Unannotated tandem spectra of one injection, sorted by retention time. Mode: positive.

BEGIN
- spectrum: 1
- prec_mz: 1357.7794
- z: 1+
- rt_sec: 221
M/Z|Rel. Int.
576.350|100
555.314|53
251.151|46
326.208|34
211.144|32
223.156|32
183.149|31
782.439|20
461.288|15
178.134|6
308.198|4
229.155|4
248.124|4
458.261|3
END

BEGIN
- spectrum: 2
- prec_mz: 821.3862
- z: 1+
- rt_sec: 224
M/Z|Rel. Int.
527.281|100
428.214|16
226.118|14
430.229|11
323.171|11
821.382|10
245.113|10
328.165|7
392.165|6
410.203|6
267.116|5
295.111|4
315.165|4
331.161|4
END

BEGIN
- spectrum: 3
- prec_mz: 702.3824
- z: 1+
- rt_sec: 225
M/Z|Rel. Int.
244.134|100
343.204|95
226.123|54
233.133|20
169.136|19
136.078|16
506.270|15
147.079|15
197.132|15
326.177|13
504.254|13
228.139|13
261.128|11
229.123|11
END

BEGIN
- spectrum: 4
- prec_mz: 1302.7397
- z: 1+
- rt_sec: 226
M/Z|Rel. Int.
576.350|100
251.150|44
326.208|34
211.144|31
223.155|30
183.149|29
461.287|15
668.396|9
116.070|7
514.287|6
555.314|5
178.134|5
229.155|4
439.292|3
END

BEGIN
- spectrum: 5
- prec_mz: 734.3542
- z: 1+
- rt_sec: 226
M/Z|Rel. Int.
375.178|100
226.123|63
341.189|48
244.134|24
169.137|23
136.078|19
197.132|17
260.112|16
538.244|14
261.095|13
198.127|13
233.133|13
358.150|12
115.088|11
END

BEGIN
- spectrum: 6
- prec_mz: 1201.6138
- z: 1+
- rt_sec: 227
M/Z|Rel. Int.
514.287|100
284.125|52
727.398|32
397.209|29
369.214|14
155.081|9
610.320|8
553.334|7
186.124|6
229.155|5
576.350|5
183.149|4
554.339|4
300.155|4
END

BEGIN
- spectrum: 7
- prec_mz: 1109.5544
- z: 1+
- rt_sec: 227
M/Z|Rel. Int.
314.171|100
217.118|26
635.338|21
617.328|16
427.255|14
229.155|14
296.161|10
419.229|7
391.234|6
555.339|4
554.336|4
183.149|4
211.144|4
556.342|3
END

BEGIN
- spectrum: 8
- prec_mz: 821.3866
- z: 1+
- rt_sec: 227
M/Z|Rel. Int.
527.282|100
428.215|15
226.119|14
323.172|12
430.230|11
821.385|10
328.166|7
410.204|6
267.117|6
392.166|6
295.112|4
315.167|4
313.151|4
331.161|3
END

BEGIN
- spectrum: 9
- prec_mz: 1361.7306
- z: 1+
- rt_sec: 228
M/Z|Rel. Int.
514.286|100
284.124|52
727.395|37
397.209|28
369.213|15
155.081|10
610.317|9
186.124|5
256.129|5
497.234|4
300.155|3
496.280|3
415.219|3
197.128|3
END

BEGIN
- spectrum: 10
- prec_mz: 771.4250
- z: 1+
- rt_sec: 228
M/Z|Rel. Int.
317.145|100
243.134|57
356.217|27
212.103|22
215.139|21
300.119|12
86.096|12
455.285|11
220.093|8
299.135|7
427.291|6
416.214|5
203.066|5
185.165|4
END

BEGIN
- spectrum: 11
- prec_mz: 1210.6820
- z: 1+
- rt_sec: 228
M/Z|Rel. Int.
553.334|100
554.337|78
229.155|49
245.113|31
577.353|19
212.103|18
211.144|17
325.187|17
183.149|16
251.150|14
440.251|14
576.350|12
230.158|10
578.355|10
END

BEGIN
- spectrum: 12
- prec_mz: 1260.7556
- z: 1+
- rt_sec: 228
M/Z|Rel. Int.
496.312|100
553.334|98
708.426|86
397.245|48
213.123|47
229.155|38
298.176|27
212.103|15
325.187|14
296.197|14
468.318|13
478.302|12
440.250|12
197.128|11
END

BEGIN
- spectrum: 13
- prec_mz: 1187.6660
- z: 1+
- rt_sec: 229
M/Z|Rel. Int.
553.332|100
229.154|33
325.187|14
212.103|13
440.250|11
343.197|7
211.144|6
183.149|5
309.145|5
326.171|4
267.134|2
184.108|2
308.160|2
195.076|2
END

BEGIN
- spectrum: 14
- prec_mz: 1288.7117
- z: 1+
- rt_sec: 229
M/Z|Rel. Int.
427.256|100
514.287|30
654.382|18
284.125|15
727.397|11
397.209|9
330.203|9
308.198|6
183.149|6
211.144|6
200.139|5
369.214|4
314.172|3
155.081|3
END

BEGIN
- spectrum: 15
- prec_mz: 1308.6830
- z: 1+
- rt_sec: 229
M/Z|Rel. Int.
674.349|100
527.282|31
217.134|18
430.230|16
226.119|12
245.129|10
120.081|8
470.240|5
323.172|3
557.271|3
313.151|3
229.155|3
427.256|2
412.220|2
END

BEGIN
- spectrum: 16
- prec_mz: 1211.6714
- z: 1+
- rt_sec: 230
M/Z|Rel. Int.
553.334|100
229.155|36
576.349|30
577.353|29
251.150|23
211.144|21
183.149|18
223.156|16
245.113|14
325.187|13
326.208|12
212.103|11
440.250|10
110.071|7
END

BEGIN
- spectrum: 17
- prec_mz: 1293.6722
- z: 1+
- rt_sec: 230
M/Z|Rel. Int.
245.113|100
489.234|46
659.339|38
217.134|19
415.235|10
387.240|6
268.166|5
392.183|4
314.171|3
560.272|3
273.160|2
END

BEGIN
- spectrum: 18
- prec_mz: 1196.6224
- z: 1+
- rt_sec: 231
M/Z|Rel. Int.
229.155|100
314.171|86
217.118|21
562.289|21
635.338|19
617.328|14
360.194|14
427.255|12
296.161|9
419.229|7
185.092|5
316.132|5
391.234|5
183.149|3
END

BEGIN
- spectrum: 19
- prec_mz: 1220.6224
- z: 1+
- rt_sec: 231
M/Z|Rel. Int.
245.113|100
489.233|48
659.339|39
217.133|21
415.234|10
387.239|6
268.165|5
392.182|4
229.154|3
560.271|3
END

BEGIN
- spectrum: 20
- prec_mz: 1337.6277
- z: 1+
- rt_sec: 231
M/Z|Rel. Int.
229.155|100
203.103|19
562.290|18
411.188|14
360.195|14
230.114|11
574.250|10
427.256|8
185.092|6
316.133|5
243.134|5
684.390|5
383.194|4
136.076|3
END

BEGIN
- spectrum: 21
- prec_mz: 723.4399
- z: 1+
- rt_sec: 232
M/Z|Rel. Int.
315.173|100
226.123|27
511.298|21
169.137|18
310.219|9
197.132|8
298.146|8
213.164|8
185.168|8
200.107|6
218.118|6
201.091|5
315.128|5
409.290|5
END

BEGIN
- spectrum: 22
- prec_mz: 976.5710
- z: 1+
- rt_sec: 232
M/Z|Rel. Int.
314.171|100
229.155|62
342.239|44
217.118|24
635.338|21
617.328|15
427.255|14
183.149|14
211.144|10
296.161|9
244.129|8
419.229|7
391.234|6
230.158|5
END

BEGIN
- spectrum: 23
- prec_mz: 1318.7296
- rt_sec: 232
M/Z|Rel. Int.
230.114|100
243.134|46
684.391|33
245.113|30
356.218|30
455.286|25
215.139|13
489.234|10
427.292|7
660.342|7
659.339|6
213.087|6
490.237|6
329.182|6
END

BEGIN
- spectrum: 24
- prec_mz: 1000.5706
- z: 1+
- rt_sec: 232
M/Z|Rel. Int.
245.113|100
489.234|46
659.339|34
217.133|19
415.235|10
229.155|6
268.166|6
387.240|6
392.182|5
560.271|2
END

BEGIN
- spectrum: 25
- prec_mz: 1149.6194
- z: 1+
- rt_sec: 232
M/Z|Rel. Int.
245.114|100
489.235|30
660.343|25
490.238|21
246.117|19
217.134|19
659.340|17
229.155|11
415.235|7
268.166|5
218.137|5
387.240|4
230.158|4
416.239|4
END

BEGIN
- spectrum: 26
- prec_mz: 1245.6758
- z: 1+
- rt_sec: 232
M/Z|Rel. Int.
230.114|100
243.134|45
356.218|25
685.393|20
231.117|19
455.286|18
684.390|15
215.139|13
244.137|11
456.289|11
357.221|10
213.087|6
427.292|6
329.182|5
END

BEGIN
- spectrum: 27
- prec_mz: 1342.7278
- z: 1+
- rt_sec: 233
M/Z|Rel. Int.
230.114|100
245.114|58
243.134|45
684.393|36
356.218|28
489.235|26
659.341|24
455.287|23
215.139|13
217.134|11
427.293|7
213.087|6
329.182|6
415.235|5
END

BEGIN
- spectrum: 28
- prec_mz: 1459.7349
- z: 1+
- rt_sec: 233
M/Z|Rel. Int.
230.114|100
243.134|49
684.390|33
356.218|30
455.286|25
215.139|15
427.292|7
213.087|7
329.182|6
185.165|4
133.061|3
342.202|2
END

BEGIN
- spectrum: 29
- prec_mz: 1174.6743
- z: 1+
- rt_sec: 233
M/Z|Rel. Int.
230.114|100
243.134|45
356.218|30
684.391|27
455.287|23
215.139|13
213.087|6
329.182|6
427.292|6
540.338|4
185.165|4
133.061|3
342.203|3
END

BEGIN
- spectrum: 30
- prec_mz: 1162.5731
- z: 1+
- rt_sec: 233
M/Z|Rel. Int.
245.114|100
489.234|31
934.413|28
660.343|27
490.238|25
246.117|21
217.134|19
659.340|19
534.220|15
230.114|10
916.403|10
415.235|8
120.081|6
821.331|6
END

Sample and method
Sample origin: Escherichia coli
Instrument: Orbitrap ID-X
Extract: XAD resin
Medium: LB
Method: Orbitrap ID-X LC-MS/MS
Dataset: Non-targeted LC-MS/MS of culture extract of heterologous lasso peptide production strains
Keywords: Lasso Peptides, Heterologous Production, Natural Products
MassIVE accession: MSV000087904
